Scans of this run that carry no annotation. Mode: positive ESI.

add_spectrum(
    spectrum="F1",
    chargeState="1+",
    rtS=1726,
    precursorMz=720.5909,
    masses=np.array([286.9605, 379.3822, 393.0911, 408.1209, 449.1161, 478.3782, 482.2184, 491.3774, 537.4193, 557.2084, 577.3748, 578.3877, 579.4500, 605.5042, 639.4556, 659.0000, 675.1201, 701.6544, 702.3787, 702.9898]),
    heights=np.array([5, 5, 4, 4, 5, 6, 88, 4, 20, 5, 6, 40, 100, 17, 5, 4, 9, 13, 38, 11])
)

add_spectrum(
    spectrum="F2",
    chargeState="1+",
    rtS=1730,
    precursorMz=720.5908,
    masses=np.array([351.1615, 379.3735, 449.5516, 481.5402, 482.3115, 537.2164, 579.1608, 579.7772, 597.0911, 605.5677, 620.2953, 620.9492, 629.5532, 657.6343, 674.7932, 685.0178, 701.3892, 702.3242, 702.8470, 703.3743]),
    heights=np.array([6, 3, 4, 4, 43, 13, 100, 8, 7, 9, 5, 3, 3, 3, 4, 4, 4, 16, 24, 3])
)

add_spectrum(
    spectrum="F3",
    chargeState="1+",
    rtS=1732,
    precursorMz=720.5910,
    masses=np.array([236.7839, 294.1281, 305.2888, 338.7500, 358.6973, 428.7882, 437.1667, 450.3749, 464.0384, 482.2422, 551.6301, 555.3334, 577.5352, 579.0380, 579.5408, 582.5357, 591.5332, 594.0834, 605.1803, 607.3784, 632.2177, 640.7888, 643.1667, 673.6185, 674.9832, 683.5491, 690.3883, 702.3239, 703.1641]),
    heights=np.array([10, 6, 11, 4, 5, 5, 4, 5, 5, 58, 7, 4, 9, 100, 87, 7, 7, 3, 30, 5, 6, 11, 3, 6, 13, 5, 6, 66, 39])
)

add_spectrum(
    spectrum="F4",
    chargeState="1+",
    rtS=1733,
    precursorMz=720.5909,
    masses=np.array([337.1104, 482.2910, 577.1605, 579.2645, 587.1161, 603.1044, 605.2618, 609.4973, 665.0480, 694.8007, 697.6115, 702.4233, 703.0422]),
    heights=np.array([4, 21, 6, 100, 3, 7, 13, 7, 3, 4, 4, 22, 19])
)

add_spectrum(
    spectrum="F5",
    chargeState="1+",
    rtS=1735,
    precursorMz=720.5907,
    masses=np.array([352.2254, 482.2520, 578.3616, 579.3154, 592.5347, 605.3084, 674.6284, 702.0797, 702.9158, 703.5444]),
    heights=np.array([8, 26, 4, 100, 4, 13, 15, 12, 4, 5])
)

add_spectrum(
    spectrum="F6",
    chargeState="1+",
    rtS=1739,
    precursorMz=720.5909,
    masses=np.array([482.2663, 536.9186, 563.3602, 578.2484, 579.2617, 598.7738, 605.3528, 617.0783, 673.6929, 702.8029, 703.4999]),
    heights=np.array([19, 6, 6, 9, 100, 6, 41, 5, 4, 12, 7])
)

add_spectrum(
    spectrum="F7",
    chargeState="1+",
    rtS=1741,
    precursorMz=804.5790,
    masses=np.array([364.1095, 390.1074, 392.1814, 415.0851, 418.1184, 441.1533, 444.2013, 605.3176, 619.2700, 663.2188, 786.2688]),
    heights=np.array([21, 22, 5, 6, 12, 13, 15, 10, 100, 3, 9])
)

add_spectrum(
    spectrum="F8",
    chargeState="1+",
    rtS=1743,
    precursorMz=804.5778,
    masses=np.array([364.0621, 390.1285, 392.0820, 415.1716, 418.0856, 441.2493, 444.2648, 605.3105, 619.2590, 786.3688]),
    heights=np.array([18, 15, 5, 4, 9, 12, 11, 8, 100, 7])
)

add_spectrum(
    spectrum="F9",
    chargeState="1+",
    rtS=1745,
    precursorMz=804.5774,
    masses=np.array([364.1133, 390.0917, 392.1861, 415.2008, 418.1263, 441.1068, 444.3156, 605.2667, 619.2753, 786.2622]),
    heights=np.array([16, 14, 4, 4, 9, 8, 11, 8, 100, 7])
)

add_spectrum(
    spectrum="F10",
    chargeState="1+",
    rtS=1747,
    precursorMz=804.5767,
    masses=np.array([364.0517, 390.1048, 415.0758, 418.2948, 441.0978, 444.1597, 605.2539, 619.2776, 786.1777]),
    heights=np.array([12, 11, 4, 7, 7, 12, 6, 100, 5])
)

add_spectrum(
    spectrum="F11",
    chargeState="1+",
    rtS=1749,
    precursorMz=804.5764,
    masses=np.array([364.0596, 390.0561, 418.1261, 441.1312, 444.2374, 605.2923, 619.2796, 786.2872]),
    heights=np.array([8, 11, 8, 5, 11, 6, 100, 4])
)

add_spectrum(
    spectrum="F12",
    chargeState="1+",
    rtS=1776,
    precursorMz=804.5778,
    masses=np.array([294.2230, 359.1030, 390.2119, 392.1059, 413.1081, 418.1819, 444.2014, 446.1550, 619.2828, 786.2196]),
    heights=np.array([7, 3, 4, 45, 10, 4, 4, 39, 100, 8])
)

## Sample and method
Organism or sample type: Homo sapiens
Preparation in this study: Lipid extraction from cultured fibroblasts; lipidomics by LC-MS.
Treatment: mock infection
Material: fibroblast cells
Title: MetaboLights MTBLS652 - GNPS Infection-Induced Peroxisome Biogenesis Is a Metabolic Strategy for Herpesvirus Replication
